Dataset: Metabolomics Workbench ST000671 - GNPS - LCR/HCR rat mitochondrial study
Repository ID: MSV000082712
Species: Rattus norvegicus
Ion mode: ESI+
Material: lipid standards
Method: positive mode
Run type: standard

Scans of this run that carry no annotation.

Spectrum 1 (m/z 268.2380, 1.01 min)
98.9853;458, 143.1555;2068, 209.1558;667, 251.1743;2922, 268.2340;10000

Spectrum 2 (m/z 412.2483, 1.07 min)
100.1126;3560, 326.8457;1320, 412.2518;10000

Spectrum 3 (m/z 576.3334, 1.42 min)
88.1143;1289, 496.3979;197, 496.4261;2074, 513.1213;602, 531.8519;613, 576.3272;10000

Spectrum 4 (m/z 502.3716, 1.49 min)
89.0592;281, 222.8102;444, 222.9208;666, 227.1999;897, 359.1971;1127, 359.2191;845, 485.3376;4915, 485.3677;1638, 502.3790;10000

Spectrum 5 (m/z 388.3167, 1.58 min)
59.0661;3191, 129.0544;524, 241.1798;717, 259.1950;7056, 371.3242;8892, 388.3203;10000

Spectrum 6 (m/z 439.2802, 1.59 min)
59.0660;425, 214.9570;3242, 239.1456;854, 256.8736;886, 327.2971;10000, 421.0038;4536

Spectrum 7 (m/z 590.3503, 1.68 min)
88.1158;10000

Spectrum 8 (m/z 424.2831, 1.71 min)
95.0871;381, 155.0077;812, 239.1461;2822, 253.2399;623, 259.9762;421, 407.2560;10000, 407.2821;2632, 407.3252;3159, 424.2873;4297

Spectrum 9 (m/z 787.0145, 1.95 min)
104.1113;472, 473.2672;3772, 532.3366;10000, 533.3283;934, 787.0075;1514, 787.0250;1189

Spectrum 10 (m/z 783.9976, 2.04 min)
104.1090;270, 473.2661;288, 529.3291;913, 724.2180;2847, 783.9952;10000

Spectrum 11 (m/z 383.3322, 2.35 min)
130.9343;3930, 174.9255;1409, 218.9086;2102, 218.9452;526, 256.9650;2846, 322.9922;10000, 338.9953;3270

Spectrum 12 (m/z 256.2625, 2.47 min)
59.0497;267, 113.9466;741, 113.9541;370, 127.0917;1174, 133.0850;2002, 154.9759;5186, 155.0148;864, 163.0767;7866, 195.9500;2307, 195.9612;1700, 195.9927;2429, 239.1419;8184, 256.2596;10000

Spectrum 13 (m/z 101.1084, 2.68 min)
55.0587;912, 56.0576;878, 56.0632;251, 59.0630;2876, 84.0900;1691, 101.1106;10000

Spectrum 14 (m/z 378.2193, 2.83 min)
182.1012;463, 256.9651;2061, 257.9702;1858, 279.0942;859, 317.9883;306, 378.2207;10000

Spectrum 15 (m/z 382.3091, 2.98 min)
217.9274;1057, 260.0127;660, 300.2335;355, 300.2438;1063, 321.9700;1469, 382.3098;10000

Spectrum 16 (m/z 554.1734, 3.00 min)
207.0362;1050, 223.0673;1868, 226.9777;503, 267.0000;1602, 281.0530;2236, 297.0741;718, 315.0982;740, 355.0727;6523, 371.0991;10000, 415.0360;340, 519.1421;760, 537.1481;1547, 537.1708;1014, 554.1776;4956

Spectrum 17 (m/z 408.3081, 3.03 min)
149.0225;3804, 221.1755;6406, 222.8068;821, 222.9163;821, 227.1975;1658, 249.0202;579, 249.1694;1157, 249.2808;579, 249.8405;580, 250.1679;724, 250.1825;3188, 266.1724;2842, 287.9002;933, 296.9095;316, 348.0067;684, 391.2852;9609, 406.2863;1478, 408.3076;10000

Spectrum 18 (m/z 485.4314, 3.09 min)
100.1089;10000

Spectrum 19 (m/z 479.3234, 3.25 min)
59.0610;2306, 88.1144;10000, 89.1139;2125

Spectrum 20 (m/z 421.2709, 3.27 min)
169.0256;5986, 256.9709;852, 256.9962;1918, 300.9890;615, 338.9667;5220, 339.0073;326, 361.0485;337, 421.2751;10000

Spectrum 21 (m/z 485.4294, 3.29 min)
83.0864;274, 100.1156;1351, 365.0097;287, 485.4316;10000

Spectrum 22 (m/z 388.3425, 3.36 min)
129.0532;380, 129.0612;760, 309.2692;2355, 371.3191;10000

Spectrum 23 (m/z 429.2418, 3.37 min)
306.9010;1127, 308.8183;1508, 368.9189;412, 429.2396;10000

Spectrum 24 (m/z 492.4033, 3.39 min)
100.1158;377, 101.1122;562, 102.1288;5190, 307.1068;426, 363.1779;1204, 419.2429;1616, 475.2927;1959, 492.4009;10000

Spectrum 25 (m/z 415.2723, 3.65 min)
88.1152;489, 256.9681;2019, 292.8880;594, 294.8607;1193, 354.9359;2944, 415.2703;10000

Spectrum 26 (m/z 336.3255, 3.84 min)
319.2995;3860, 336.3280;10000

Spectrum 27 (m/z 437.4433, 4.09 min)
71.0879;830, 84.0868;301, 88.1140;4159, 100.1139;2299, 149.0166;1202, 150.0241;2011, 256.9610;10000, 272.0046;2166, 317.0319;2922, 338.3348;3019, 377.2549;638, 391.2957;649, 392.2852;7478, 437.4409;5838

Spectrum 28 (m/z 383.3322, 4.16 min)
130.9319;812, 172.9790;187, 174.9196;751, 216.9865;627, 218.9453;210, 256.9616;682, 322.9968;4016, 323.0723;1276, 323.0800;510, 339.0511;261, 383.3330;10000

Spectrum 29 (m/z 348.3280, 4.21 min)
98.9847;7227, 113.0591;2505, 136.0600;305, 174.9905;2423, 176.9891;4526, 183.9902;887, 252.9963;3330, 254.9898;2299, 255.0021;418, 331.0023;10000, 348.3271;8184

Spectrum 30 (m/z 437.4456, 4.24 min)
71.0905;237, 88.1121;1584, 149.0245;3089, 150.0253;1895, 256.9608;5859, 261.0365;1363, 350.3434;2105, 377.1198;1092, 377.2157;1092, 392.2880;5013, 437.4465;10000

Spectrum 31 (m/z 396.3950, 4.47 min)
59.0633;4722, 229.9690;740, 248.0138;154, 290.0180;332, 379.2242;190, 396.3972;10000

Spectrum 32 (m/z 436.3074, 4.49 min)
88.1120;724, 149.0240;3555, 167.0316;664, 261.1555;831, 271.9799;2119, 279.1610;1145, 331.8908;312, 332.0348;312, 374.2738;332, 376.2935;7315, 391.2818;10000, 419.3104;1403

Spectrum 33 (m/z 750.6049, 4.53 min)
360.3202;332, 413.2652;10000, 750.6035;1333

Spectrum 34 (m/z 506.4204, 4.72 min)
88.1149;2010, 116.1435;173, 471.2320;697, 506.4201;10000

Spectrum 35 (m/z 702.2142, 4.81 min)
207.0329;320, 223.0626;597, 267.0009;453, 281.0490;688, 297.0829;402, 341.0173;1189, 355.0702;3074, 371.1016;2737, 429.0899;2046, 445.1210;2272, 667.1470;172, 667.1794;917, 702.2106;10000

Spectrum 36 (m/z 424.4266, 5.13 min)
59.0625;1364, 88.1096;476, 149.0238;1238, 239.1514;10000, 325.2860;1830, 407.3285;1024, 407.3530;2047, 424.4326;6792

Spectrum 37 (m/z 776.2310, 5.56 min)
207.0365;158, 281.0511;2205, 297.0792;378, 341.0219;1720, 355.0729;2996, 371.0931;2585, 371.1122;1108, 415.0436;223, 429.1008;681, 445.1209;578, 445.1341;2196, 503.1117;492, 519.1393;1748, 741.1868;2089, 776.2409;10000

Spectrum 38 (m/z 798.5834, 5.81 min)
149.0259;1713, 279.1653;817, 391.2846;10000, 798.5779;4609

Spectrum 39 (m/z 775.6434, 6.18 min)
184.0724;2057, 717.5877;10000, 775.6407;2101

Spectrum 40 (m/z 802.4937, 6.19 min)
532.2255;1901, 715.4208;315, 715.4510;9077, 802.4895;10000
